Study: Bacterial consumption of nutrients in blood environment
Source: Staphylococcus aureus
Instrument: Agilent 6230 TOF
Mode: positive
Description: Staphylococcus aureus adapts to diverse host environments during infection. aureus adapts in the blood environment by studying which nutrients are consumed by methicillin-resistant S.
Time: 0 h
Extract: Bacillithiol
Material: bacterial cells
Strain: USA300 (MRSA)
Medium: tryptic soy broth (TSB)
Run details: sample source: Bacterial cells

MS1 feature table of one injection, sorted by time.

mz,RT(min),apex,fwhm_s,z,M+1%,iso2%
563.508,2.94,7.4e3,72,-,-,-
378.325,2.94,7.3e3,12,-,-,-
241.111,2.96,8.4e3,10,-,-,-
539.513,2.96,7.7e3,58,-,-,-
200.188,2.96,7.7e3,21,-,-,-
502.378,2.96,7.4e3,146,-,-,-
707.482,2.96,7.1e3,11,-,-,-
727.524,2.97,1.2e4,83,-,-,-
267.114,2.97,1.1e4,9,-,-,-
497.275,2.97,8.1e3,18,-,-,-
538.518,2.99,3.4e4,127,-,-,-
284.298,2.99,2.4e4,190,-,-,-
247.073,2.99,7.3e3,5,-,-,-
184.069,3.01,2.2e4,8,-,-,-
424.364,3.01,1.3e4,11,-,-,-
206.050,3.01,1.2e4,6,-,-,-
407.337,3.01,9.5e3,113,-,-,-
710.507,3.01,7.1e3,51,-,-,-
838.351,3.02,8.9e3,397,-,-,-
1172.517,3.02,7.5e3,167,-,-,-
296.144,3.04,1.0e4,25,-,-,-
466.334,3.04,9.2e3,16,-,-,-
355.227,3.04,8.8e3,9,-,-,-
125.089,3.04,7.8e3,34,-,-,-
230.175,3.04,7.6e3,9,-,-,-
159.157,3.06,1.7e4,176,-,-,-
447.351,3.06,1.2e4,171,-,-,-
369.264,3.06,1.1e4,16,-,-,-
169.088,3.06,8.0e3,64,-,-,-
364.326,3.06,7.1e3,6,-,-,-
490.227,3.07,1.3e4,66,-,-,-
197.157,3.07,8.3e3,14,-,-,-
823.301,3.09,1.6e4,18,-,-,-
413.306,3.09,1.5e4,27,-,-,-
547.260,3.09,1.2e4,15,-,-,-
426.220,3.09,1.0e4,18,-,-,-
295.210,3.09,1.0e4,22,-,-,-
831.551,3.11,9.2e3,6,-,-,-
497.284,3.12,8.7e3,15,-,-,-
142.115,3.12,7.2e3,15,-,-,-
845.565,3.12,7.2e3,5,-,-,-
399.194,3.14,1.0e4,6,-,-,-
582.382,3.14,8.5e3,9,-,-,-
452.379,3.14,8.0e3,13,-,-,-
426.214,3.16,1.2e4,19,-,-,-
403.227,3.16,9.8e3,22,-,-,-
429.168,3.16,8.7e3,7,-,-,-
214.254,3.16,7.1e3,36,-,-,-
224.107,3.16,7.1e3,45,-,-,-
280.167,3.17,1.3e4,42,-,-,-
519.352,3.17,1.0e4,127,-,-,-
702.536,3.17,9.4e3,246,-,-,-
750.302,3.17,8.3e3,285,-,-,-
732.492,3.19,2.1e4,114,-,-,-
90.085,3.19,1.1e4,12,-,-,-
351.333,3.19,9.2e3,293,-,-,-
882.353,3.19,8.4e3,12,-,-,-
152.072,3.21,1.0e4,66,-,-,-
425.219,3.21,9.2e3,37,-,-,-
144.050,3.22,1.8e4,8,-,-,-
235.149,3.22,1.2e4,45,-,-,-
466.345,3.22,9.6e3,11,-,-,-
593.576,3.22,7.3e3,66,-,-,-
388.260,3.26,1.5e4,43,-,-,-
467.121,3.26,1.2e4,188,-,-,-
295.157,3.26,8.4e3,22,-,-,-
165.144,3.26,7.5e3,42,-,-,-
581.352,3.27,2.5e4,19,-,-,-
393.216,3.27,1.6e4,17,-,-,-
138.039,3.27,1.0e4,12,-,-,-
381.212,3.27,9.2e3,16,-,-,-
459.331,3.27,8.7e3,5,-,-,-
466.331,3.27,8.4e3,7,-,-,-
377.204,3.27,7.3e3,13,-,-,-
527.425,3.27,7.2e3,13,-,-,-
172.125,3.29,3.7e4,193,-,-,-
297.063,3.29,3.0e4,205,-,-,-
785.506,3.29,2.2e4,20,1,53,-
468.113,3.29,2.0e4,222,1,42,34
753.474,3.29,1.3e4,104,-,-,-
365.176,3.29,1.1e4,42,-,-,-
412.190,3.29,1.1e4,226,-,-,-
831.550,3.29,1.1e4,6,-,-,-
341.267,3.29,1.1e4,45,-,-,-
582.375,3.29,1.0e4,6,-,-,-
845.566,3.29,1.0e4,5,-,-,-
361.232,3.29,8.2e3,65,-,-,-
539.368,3.31,1.4e4,83,-,-,-
174.141,3.31,1.1e4,63,-,-,-
733.500,3.31,8.2e3,62,-,-,-
279.212,3.32,1.7e4,214,-,-,-
437.261,3.32,9.2e3,9,-,-,-
364.326,3.32,7.6e3,4,-,-,-
184.069,3.34,2.5e4,8,-,-,-
408.334,3.34,1.2e4,10,-,-,-
206.050,3.34,1.2e4,8,-,-,-
587.279,3.34,1.0e4,606,-,-,-
260.173,3.36,8.3e3,36,-,-,-
450.304,3.36,7.3e3,45,-,-,-
356.300,3.37,8.4e3,38,-,-,-
